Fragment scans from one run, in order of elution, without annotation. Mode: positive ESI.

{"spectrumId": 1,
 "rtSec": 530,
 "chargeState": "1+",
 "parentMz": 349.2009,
 "peak_mz": [107.085,109.101,121.101,159.117,225.185,271.169,285.184,313.179,331.190,349.201],
 "RelativeIntensity": [243,236,256,230,330,235,298,234,511,999]}

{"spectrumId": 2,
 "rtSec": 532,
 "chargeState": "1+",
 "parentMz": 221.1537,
 "peak_mz": [93.070,95.049,107.085,119.085,133.101,161.096,161.133,185.132,203.143,221.153],
 "RelativeIntensity": [246,999,127,155,136,153,135,176,263,392]}

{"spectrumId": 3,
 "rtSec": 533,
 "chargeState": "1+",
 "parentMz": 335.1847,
 "peak_mz": [95.086,107.085,119.085,145.101,257.154,285.149,289.180,303.159,317.175,335.184],
 "RelativeIntensity": [198,205,197,211,337,206,219,236,250,999]}

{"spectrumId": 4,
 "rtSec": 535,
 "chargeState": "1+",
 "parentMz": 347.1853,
 "peak_mz": [81.070,107.085,133.101,159.117,171.117,269.153,283.169,301.179,329.175,347.184],
 "RelativeIntensity": [210,269,231,248,245,270,239,340,505,999]}

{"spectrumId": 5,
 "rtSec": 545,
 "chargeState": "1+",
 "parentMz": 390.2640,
 "peak_mz": [86.097,97.065,111.044,132.102,145.101,187.097,226.144,294.206,373.186,390.266],
 "RelativeIntensity": [999,171,187,717,154,336,400,256,380,431]}

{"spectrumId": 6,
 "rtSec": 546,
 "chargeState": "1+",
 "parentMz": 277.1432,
 "peak_mz": [93.070,105.070,107.085,121.101,131.086,149.096,171.138,231.138,259.133,277.143],
 "RelativeIntensity": [304,930,724,351,999,512,674,377,314,405]}

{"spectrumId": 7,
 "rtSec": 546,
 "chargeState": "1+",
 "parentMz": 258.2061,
 "peak_mz": [81.070,83.086,95.085,107.085,121.101,163.148,173.132,180.175,181.158,226.180],
 "RelativeIntensity": [84,63,72,69,58,205,76,228,101,999]}

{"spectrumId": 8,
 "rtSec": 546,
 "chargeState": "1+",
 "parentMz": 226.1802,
 "peak_mz": [81.070,83.086,95.085,97.101,107.086,121.101,163.148,180.175,181.159,226.180],
 "RelativeIntensity": [243,236,211,145,176,148,346,720,109,999]}

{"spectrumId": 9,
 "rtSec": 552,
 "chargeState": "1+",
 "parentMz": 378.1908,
 "peak_mz": [107.049,109.028,109.065,135.044,137.060,163.075,181.086,225.112,361.164,378.192],
 "RelativeIntensity": [42,158,111,110,999,398,167,125,56,142]}

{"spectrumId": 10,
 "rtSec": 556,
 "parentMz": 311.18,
 "peak_mz": [111.044,153.054,154.069,181.049,181.122,191.107,209.117,237.112,255.122,293.175],
 "RelativeIntensity": [41,75,35,46,34,60,999,842,163,68]}

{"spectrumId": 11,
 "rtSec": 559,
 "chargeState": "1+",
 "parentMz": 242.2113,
 "peak_mz": [81.070,83.086,93.070,95.085,109.101,133.101,175.148,210.185,225.185,242.211],
 "RelativeIntensity": [175,116,94,281,177,101,146,291,110,999]}

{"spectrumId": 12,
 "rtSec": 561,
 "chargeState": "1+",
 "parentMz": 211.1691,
 "peak_mz": [81.070,83.086,95.085,97.101,109.101,119.086,133.101,175.148,193.159,211.169],
 "RelativeIntensity": [503,304,999,216,582,314,353,657,277,485]}

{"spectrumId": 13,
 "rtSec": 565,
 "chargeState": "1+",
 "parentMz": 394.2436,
 "peak_mz": [86.097,129.018,157.013,183.065,185.081,203.091,259.154,341.197,345.169,359.206],
 "RelativeIntensity": [50,999,144,38,822,60,133,111,60,63]}

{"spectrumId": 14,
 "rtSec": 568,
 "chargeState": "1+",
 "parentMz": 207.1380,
 "peak_mz": [85.065,95.049,105.070,107.086,119.086,121.101,147.117,149.096,189.127,207.138],
 "RelativeIntensity": [486,153,122,494,128,146,291,999,163,298]}

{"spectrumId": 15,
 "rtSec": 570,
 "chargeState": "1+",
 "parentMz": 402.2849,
 "peak_mz": [116.071,172.133,230.139,286.201,402.284],
 "RelativeIntensity": [21,85,95,999,332]}

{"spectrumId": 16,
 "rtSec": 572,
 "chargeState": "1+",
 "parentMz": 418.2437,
 "peak_mz": [83.049,101.060,111.044,129.055,147.065,183.102,201.112,255.159,329.160,401.217],
 "RelativeIntensity": [52,200,363,514,364,236,999,42,110,305]}

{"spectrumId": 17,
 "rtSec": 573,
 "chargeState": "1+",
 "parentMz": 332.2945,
 "peak_mz": [114.128,163.112,219.174,314.283,332.294],
 "RelativeIntensity": [316,22,843,59,999]}

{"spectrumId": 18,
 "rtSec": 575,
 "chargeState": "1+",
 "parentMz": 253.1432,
 "peak_mz": [95.086,107.085,109.101,119.086,137.060,165.055,179.107,193.122,203.179,221.117],
 "RelativeIntensity": [193,133,141,138,361,396,999,224,154,418]}

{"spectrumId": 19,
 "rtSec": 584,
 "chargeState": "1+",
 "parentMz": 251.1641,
 "peak_mz": [139.039,149.042,163.057,173.132,177.073,195.102,205.159,219.137,233.154,251.165],
 "RelativeIntensity": [126,39,57,32,48,782,51,31,47,999]}

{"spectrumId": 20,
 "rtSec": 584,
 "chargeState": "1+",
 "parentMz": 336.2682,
 "peak_mz": [101.023,119.034,129.018,139.003,143.034,157.013,185.081,217.107,259.154,336.268],
 "RelativeIntensity": [7,7,228,9,78,13,185,36,12,999]}

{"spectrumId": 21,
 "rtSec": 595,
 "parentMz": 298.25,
 "peak_mz": [91.057,185.120,226.044,267.999,282.051,283.030,284.031,298.252],
 "RelativeIntensity": [14,7,7,29,24,9,91,999]}

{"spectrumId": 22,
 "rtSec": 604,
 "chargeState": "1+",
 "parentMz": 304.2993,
 "peak_mz": [91.054,212.237,304.299],
 "RelativeIntensity": [449,251,999]}

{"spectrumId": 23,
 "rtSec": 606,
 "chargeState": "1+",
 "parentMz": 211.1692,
 "peak_mz": [81.070,83.086,95.085,97.101,109.101,123.080,123.117,141.091,165.164,211.169],
 "RelativeIntensity": [159,249,986,261,728,599,303,257,358,999]}

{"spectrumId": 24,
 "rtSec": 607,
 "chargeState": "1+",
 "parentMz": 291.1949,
 "peak_mz": [233.153,249.185,291.198],
 "RelativeIntensity": [40,999,337]}

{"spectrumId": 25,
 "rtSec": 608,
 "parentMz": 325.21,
 "peak_mz": [81.070,82.989,95.085,123.020,131.086,131.107,209.117,213.089,218.126,237.112],
 "RelativeIntensity": [33,90,39,56,48,999,112,601,36,88]}

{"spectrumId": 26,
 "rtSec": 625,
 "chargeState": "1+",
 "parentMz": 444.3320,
 "peak_mz": [89.060,121.065,133.086,147.081,165.091,209.117,233.190,277.216,315.180,427.305],
 "RelativeIntensity": [600,549,476,88,403,178,145,162,999,259]}

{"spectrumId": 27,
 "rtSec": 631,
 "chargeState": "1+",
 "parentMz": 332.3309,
 "peak_mz": [91.054,119.086,240.269,332.331],
 "RelativeIntensity": [379,10,233,999]}

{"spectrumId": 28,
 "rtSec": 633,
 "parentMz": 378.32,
 "peak_mz": [129.018,139.002,157.013,185.081,259.154,378.316],
 "RelativeIntensity": [999,33,86,778,154,922]}

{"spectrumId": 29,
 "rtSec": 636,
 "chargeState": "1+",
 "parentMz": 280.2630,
 "peak_mz": [81.070,83.086,95.085,97.101,109.101,123.117,133.101,245.226,263.237,280.263],
 "RelativeIntensity": [851,515,999,425,727,347,365,698,666,467]}

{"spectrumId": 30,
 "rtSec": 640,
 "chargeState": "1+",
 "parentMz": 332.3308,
 "peak_mz": [81.070,91.054,95.086,119.086,240.268,314.284,332.331],
 "RelativeIntensity": [6,261,6,7,159,10,999]}

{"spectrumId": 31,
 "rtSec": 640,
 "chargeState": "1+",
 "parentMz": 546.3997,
 "peak_mz": [85.101,89.060,121.065,133.086,165.091,177.112,247.205,291.231,403.232,529.373],
 "RelativeIntensity": [239,999,401,704,280,199,282,366,180,178]}

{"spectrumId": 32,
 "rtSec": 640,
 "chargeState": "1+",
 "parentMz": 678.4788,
 "peak_mz": [85.101,87.044,89.060,121.065,133.086,147.080,149.096,177.113,247.205,291.232],
 "RelativeIntensity": [166,201,999,239,643,145,165,173,155,331]}

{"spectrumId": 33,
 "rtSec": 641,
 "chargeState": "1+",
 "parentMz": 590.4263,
 "peak_mz": [85.101,87.044,89.060,121.065,133.086,165.091,177.112,247.206,291.231,573.400],
 "RelativeIntensity": [215,148,999,278,759,193,216,260,424,147]}

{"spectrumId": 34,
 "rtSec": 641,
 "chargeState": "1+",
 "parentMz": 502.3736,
 "peak_mz": [85.101,89.060,121.065,133.086,165.091,177.112,247.205,291.231,359.206,485.347],
 "RelativeIntensity": [242,999,573,684,431,188,260,362,458,223]}

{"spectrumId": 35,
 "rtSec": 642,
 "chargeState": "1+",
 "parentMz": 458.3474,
 "peak_mz": [85.101,89.060,121.065,133.086,165.091,209.117,247.205,291.231,315.180,441.321],
 "RelativeIntensity": [253,852,780,664,545,223,210,213,999,217]}

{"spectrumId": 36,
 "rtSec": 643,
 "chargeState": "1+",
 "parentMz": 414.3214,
 "peak_mz": [85.101,89.060,93.070,121.065,133.086,165.091,177.112,209.117,271.154,397.295],
 "RelativeIntensity": [210,471,77,628,263,445,72,129,999,79]}

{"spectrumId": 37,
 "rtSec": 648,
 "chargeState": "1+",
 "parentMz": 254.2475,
 "peak_mz": [81.070,83.086,95.086,97.101,121.101,135.117,149.133,219.211,237.221,254.248],
 "RelativeIntensity": [196,440,191,347,184,249,162,383,283,999]}

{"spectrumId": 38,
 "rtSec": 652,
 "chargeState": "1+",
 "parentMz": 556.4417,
 "peak_mz": [85.101,87.044,89.060,117.091,133.086,177.112,257.248,301.274,371.228,539.415],
 "RelativeIntensity": [152,53,999,66,585,188,65,51,62,100]}

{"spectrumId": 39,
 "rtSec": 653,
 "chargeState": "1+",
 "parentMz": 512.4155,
 "peak_mz": [85.101,89.060,97.101,117.091,133.086,177.112,257.247,301.273,327.201,495.389],
 "RelativeIntensity": [166,999,44,59,615,193,92,55,114,152]}

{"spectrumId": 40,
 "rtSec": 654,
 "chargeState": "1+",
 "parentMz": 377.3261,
 "peak_mz": [83.086,85.101,89.060,99.117,107.070,111.117,133.086,151.096,177.112,195.123],
 "RelativeIntensity": [23,395,999,26,77,23,483,81,89,464]}

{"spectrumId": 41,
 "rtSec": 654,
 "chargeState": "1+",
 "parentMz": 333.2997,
 "peak_mz": [83.086,85.101,89.060,107.070,133.086,151.097,189.073,231.120,245.136,283.241],
 "RelativeIntensity": [42,544,999,65,221,612,40,45,41,136]}

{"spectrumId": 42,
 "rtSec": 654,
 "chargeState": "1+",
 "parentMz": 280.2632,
 "peak_mz": [81.070,83.086,95.085,97.101,109.101,121.101,123.117,245.226,263.237,280.263],
 "RelativeIntensity": [747,476,905,387,663,279,363,748,999,726]}

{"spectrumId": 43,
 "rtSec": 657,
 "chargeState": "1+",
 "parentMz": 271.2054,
 "peak_mz": [109.101,159.081,159.117,187.112,201.127,215.143,229.159,243.174,253.195,271.205],
 "RelativeIntensity": [31,22,29,404,19,73,25,16,27,999]}

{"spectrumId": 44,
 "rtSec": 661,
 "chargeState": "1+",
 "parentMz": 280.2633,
 "peak_mz": [81.070,83.086,95.086,97.101,109.101,123.117,133.101,245.226,263.237,280.262],
 "RelativeIntensity": [882,537,999,450,726,404,338,671,765,691]}

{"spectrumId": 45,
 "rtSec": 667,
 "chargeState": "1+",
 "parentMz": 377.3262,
 "peak_mz": [85.101,89.060,99.080,107.070,133.086,151.097,177.112,195.123,336.244],
 "RelativeIntensity": [156,999,44,72,406,76,68,295,52]}

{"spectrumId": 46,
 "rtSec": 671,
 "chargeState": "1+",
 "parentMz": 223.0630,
 "peak_mz": [90.101,129.851,196.799,203.909,223.064],
 "RelativeIntensity": [94,76,89,88,999]}

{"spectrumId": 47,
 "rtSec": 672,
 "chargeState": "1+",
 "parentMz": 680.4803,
 "peak_mz": [199.255,325.287,327.077,383.140,439.203,495.266,522.596,551.329,607.391,663.450],
 "RelativeIntensity": [23,22,125,166,470,999,22,529,460,210]}

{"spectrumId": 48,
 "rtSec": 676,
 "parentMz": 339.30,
 "peak_mz": [81.070,83.086,95.086,109.101,123.117,197.165,304.263,305.247,321.290,339.303],
 "RelativeIntensity": [327,237,441,411,271,216,373,238,999,985]}

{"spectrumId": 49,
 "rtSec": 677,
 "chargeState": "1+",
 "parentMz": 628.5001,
 "peak_mz": [83.086,85.101,87.044,89.060,97.101,117.091,133.086,177.112,285.278,611.476],
 "RelativeIntensity": [34,173,62,999,59,71,581,214,51,56]}

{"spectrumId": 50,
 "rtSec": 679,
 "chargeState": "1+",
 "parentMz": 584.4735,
 "peak_mz": [85.101,87.044,89.060,117.091,133.086,177.112,221.138,285.279,371.227,567.448],
 "RelativeIntensity": [202,61,999,66,747,251,74,82,86,148]}

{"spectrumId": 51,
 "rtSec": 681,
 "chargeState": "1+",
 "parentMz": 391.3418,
 "peak_mz": [85.101,89.060,107.070,133.086,151.097,177.112,195.123],
 "RelativeIntensity": [227,999,70,356,62,66,186]}

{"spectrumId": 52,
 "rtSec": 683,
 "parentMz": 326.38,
 "peak_mz": [186.221,276.276,326.378],
 "RelativeIntensity": [79,9,999]}

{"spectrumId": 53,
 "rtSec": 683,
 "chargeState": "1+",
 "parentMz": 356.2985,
 "peak_mz": [81.070,83.086,95.085,97.101,109.101,123.117,133.101,273.257,291.268,308.294],
 "RelativeIntensity": [946,491,920,360,621,347,357,648,999,579]}

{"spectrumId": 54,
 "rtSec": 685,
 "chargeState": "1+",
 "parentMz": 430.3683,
 "peak_mz": [81.070,93.070,95.085,105.070,110.097,133.101,150.128,151.112,168.138,430.366],
 "RelativeIntensity": [122,999,96,113,225,899,106,681,400,443]}

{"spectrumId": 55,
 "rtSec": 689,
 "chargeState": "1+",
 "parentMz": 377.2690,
 "peak_mz": [81.070,85.065,135.117,153.128,191.106,203.143,231.159,261.185,289.216,345.243],
 "RelativeIntensity": [126,128,244,145,281,78,278,999,72,503]}

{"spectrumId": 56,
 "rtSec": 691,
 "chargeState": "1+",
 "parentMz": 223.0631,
 "peak_mz": [91.057,149.024,207.032,219.275,223.064],
 "RelativeIntensity": [41,34,49,28,999]}

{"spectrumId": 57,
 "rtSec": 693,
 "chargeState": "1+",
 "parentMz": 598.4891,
 "peak_mz": [85.101,87.044,89.060,117.091,133.086,177.112,255.232,283.176,299.292,581.461],
 "RelativeIntensity": [132,53,999,52,651,224,47,60,50,62]}

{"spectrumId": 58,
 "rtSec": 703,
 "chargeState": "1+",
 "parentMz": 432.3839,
 "peak_mz": [81.070,93.070,98.096,110.096,133.101,150.128,151.112,168.138,282.279,432.385],
 "RelativeIntensity": [88,999,120,165,808,148,628,403,175,169]}

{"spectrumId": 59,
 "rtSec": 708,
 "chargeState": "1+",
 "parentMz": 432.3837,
 "peak_mz": [81.070,93.070,110.097,133.101,150.128,151.112,168.138,265.253,282.279,432.382],
 "RelativeIntensity": [73,999,167,838,149,683,444,61,201,165]}

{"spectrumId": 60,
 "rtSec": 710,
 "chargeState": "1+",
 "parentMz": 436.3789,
 "peak_mz": [95.086,97.101,122.096,123.080,140.107,172.133],
 "RelativeIntensity": [172,96,22,27,487,999]}

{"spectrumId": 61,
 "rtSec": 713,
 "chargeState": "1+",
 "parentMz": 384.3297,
 "peak_mz": [81.070,83.086,95.085,97.101,109.101,121.101,135.116,301.288,319.299,336.326],
 "RelativeIntensity": [946,473,946,427,653,308,332,494,999,518]}

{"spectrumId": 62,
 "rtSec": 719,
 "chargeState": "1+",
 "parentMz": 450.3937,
 "peak_mz": [81.070,95.086,109.101,111.117,119.085,137.096,154.123,186.149,418.368,450.397],
 "RelativeIntensity": [22,52,134,25,32,50,701,999,32,101]}

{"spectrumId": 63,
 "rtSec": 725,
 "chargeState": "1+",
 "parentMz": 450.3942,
 "peak_mz": [81.070,95.085,109.101,119.086,136.112,137.096,154.123,186.149,418.366,450.396],
 "RelativeIntensity": [21,26,96,25,21,36,612,999,32,105]}

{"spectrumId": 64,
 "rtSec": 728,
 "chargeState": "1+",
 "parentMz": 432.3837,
 "peak_mz": [91.054,93.070,95.086,107.086,119.086,136.112,151.112,168.138,400.357,432.385],
 "RelativeIntensity": [209,382,62,80,783,999,366,405,94,179]}

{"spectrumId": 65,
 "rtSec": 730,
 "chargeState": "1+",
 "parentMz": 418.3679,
 "peak_mz": [91.054,93.070,95.086,109.101,110.096,119.086,136.112,137.096,154.123,282.279],
 "RelativeIntensity": [114,382,124,90,48,255,242,133,999,92]}

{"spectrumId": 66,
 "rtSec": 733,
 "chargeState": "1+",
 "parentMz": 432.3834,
 "peak_mz": [91.054,93.070,95.086,109.101,119.086,136.112,138.128,151.112,168.138,400.357],
 "RelativeIntensity": [138,326,58,44,669,999,55,396,519,87]}

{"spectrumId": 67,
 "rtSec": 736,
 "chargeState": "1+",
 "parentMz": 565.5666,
 "peak_mz": [281.295,282.279,299.305,309.326,310.310,327.337,565.567],
 "RelativeIntensity": [293,959,211,274,999,230,158]}

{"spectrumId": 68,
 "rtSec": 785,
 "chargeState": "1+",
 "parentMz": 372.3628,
 "peak_mz": [90.977,158.964,235.910,236.907,283.262,372.362],
 "RelativeIntensity": [625,70,29,74,20,999]}

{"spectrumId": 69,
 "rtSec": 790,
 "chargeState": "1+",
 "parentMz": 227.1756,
 "peak_mz": [83.086,100.112,161.970,209.165,227.176],
 "RelativeIntensity": [42,999,21,302,458]}

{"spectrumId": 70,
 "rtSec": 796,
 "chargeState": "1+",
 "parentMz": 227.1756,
 "peak_mz": [83.086,100.112,209.165,227.176],
 "RelativeIntensity": [46,999,297,428]}

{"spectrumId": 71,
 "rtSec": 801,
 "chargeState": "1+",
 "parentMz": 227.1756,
 "peak_mz": [83.086,90.977,100.112,203.939,209.165,227.175],
 "RelativeIntensity": [45,20,999,21,280,465]}

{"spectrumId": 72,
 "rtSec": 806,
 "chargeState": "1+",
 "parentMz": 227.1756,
 "peak_mz": [83.086,100.112,203.938,209.165,227.176],
 "RelativeIntensity": [52,999,29,303,411]}

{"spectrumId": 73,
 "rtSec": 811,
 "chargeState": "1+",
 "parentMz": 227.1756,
 "peak_mz": [83.086,100.112,139.086,203.938,209.165,227.176],
 "RelativeIntensity": [56,999,20,26,297,443]}

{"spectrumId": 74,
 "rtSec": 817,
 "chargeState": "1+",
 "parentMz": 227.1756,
 "peak_mz": [83.086,100.112,203.938,209.165,227.176],
 "RelativeIntensity": [35,999,31,300,435]}

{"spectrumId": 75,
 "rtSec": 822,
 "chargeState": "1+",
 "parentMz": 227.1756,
 "peak_mz": [83.086,90.976,100.112,203.938,208.943,209.165,227.175],
 "RelativeIntensity": [42,32,999,31,21,310,450]}

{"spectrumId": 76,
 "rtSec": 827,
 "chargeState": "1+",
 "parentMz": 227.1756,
 "peak_mz": [83.086,90.977,100.112,203.938,209.165,227.175],
 "RelativeIntensity": [44,26,999,37,300,419]}

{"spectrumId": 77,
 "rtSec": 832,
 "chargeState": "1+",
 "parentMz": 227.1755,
 "peak_mz": [83.086,90.977,100.112,117.139,203.938,208.943,209.165,227.176],
 "RelativeIntensity": [44,30,999,22,42,21,301,452]}

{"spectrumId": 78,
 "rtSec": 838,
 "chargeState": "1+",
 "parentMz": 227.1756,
 "peak_mz": [83.086,90.977,100.112,139.087,203.938,208.943,209.165,227.176],
 "RelativeIntensity": [40,34,999,21,38,26,301,444]}

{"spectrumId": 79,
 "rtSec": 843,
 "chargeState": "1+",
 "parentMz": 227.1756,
 "peak_mz": [83.086,90.977,100.112,203.938,209.165,227.176],
 "RelativeIntensity": [43,35,999,27,330,466]}

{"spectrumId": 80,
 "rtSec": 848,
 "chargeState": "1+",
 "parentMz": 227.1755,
 "peak_mz": [83.086,90.977,100.112,209.165,227.176],
 "RelativeIntensity": [44,27,999,334,436]}

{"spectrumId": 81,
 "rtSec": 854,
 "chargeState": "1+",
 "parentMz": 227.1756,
 "peak_mz": [83.086,90.977,100.112,203.938,209.165,227.175],
 "RelativeIntensity": [48,27,999,29,303,424]}

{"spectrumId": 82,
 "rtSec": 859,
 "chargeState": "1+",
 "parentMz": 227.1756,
 "peak_mz": [83.086,90.977,100.112,203.938,209.165,227.175],
 "RelativeIntensity": [48,43,999,23,337,468]}

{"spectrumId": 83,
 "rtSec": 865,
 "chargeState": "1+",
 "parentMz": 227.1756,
 "peak_mz": [83.086,90.977,100.112,209.165,227.176],
 "RelativeIntensity": [39,33,999,328,446]}

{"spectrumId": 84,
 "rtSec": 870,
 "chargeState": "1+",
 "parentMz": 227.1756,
 "peak_mz": [83.086,90.977,100.112,203.940,209.165,227.176],
 "RelativeIntensity": [43,47,999,22,327,439]}

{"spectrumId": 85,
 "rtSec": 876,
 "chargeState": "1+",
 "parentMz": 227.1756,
 "peak_mz": [83.086,90.977,100.112,209.165,227.176],
 "RelativeIntensity": [40,37,999,296,392]}

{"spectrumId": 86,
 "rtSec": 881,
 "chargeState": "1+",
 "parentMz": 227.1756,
 "peak_mz": [83.086,90.977,100.112,209.165,227.175],
 "RelativeIntensity": [45,43,999,324,446]}

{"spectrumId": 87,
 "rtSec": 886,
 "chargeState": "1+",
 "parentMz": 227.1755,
 "peak_mz": [83.086,90.977,100.112,209.165,227.176],
 "RelativeIntensity": [42,43,999,322,459]}

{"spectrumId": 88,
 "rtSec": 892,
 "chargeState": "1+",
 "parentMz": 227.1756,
 "peak_mz": [83.086,90.977,100.112,139.087,209.165,227.176],
 "RelativeIntensity": [42,32,999,20,335,395]}

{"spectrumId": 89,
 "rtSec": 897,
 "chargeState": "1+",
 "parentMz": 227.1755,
 "peak_mz": [83.086,90.977,100.112,209.165,227.175],
 "RelativeIntensity": [51,42,999,300,435]}

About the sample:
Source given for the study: environmental samples
MS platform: Q Exactive
Extract: solid-phase extraction (PPL)
Setting: coral reef, Moorea
Material: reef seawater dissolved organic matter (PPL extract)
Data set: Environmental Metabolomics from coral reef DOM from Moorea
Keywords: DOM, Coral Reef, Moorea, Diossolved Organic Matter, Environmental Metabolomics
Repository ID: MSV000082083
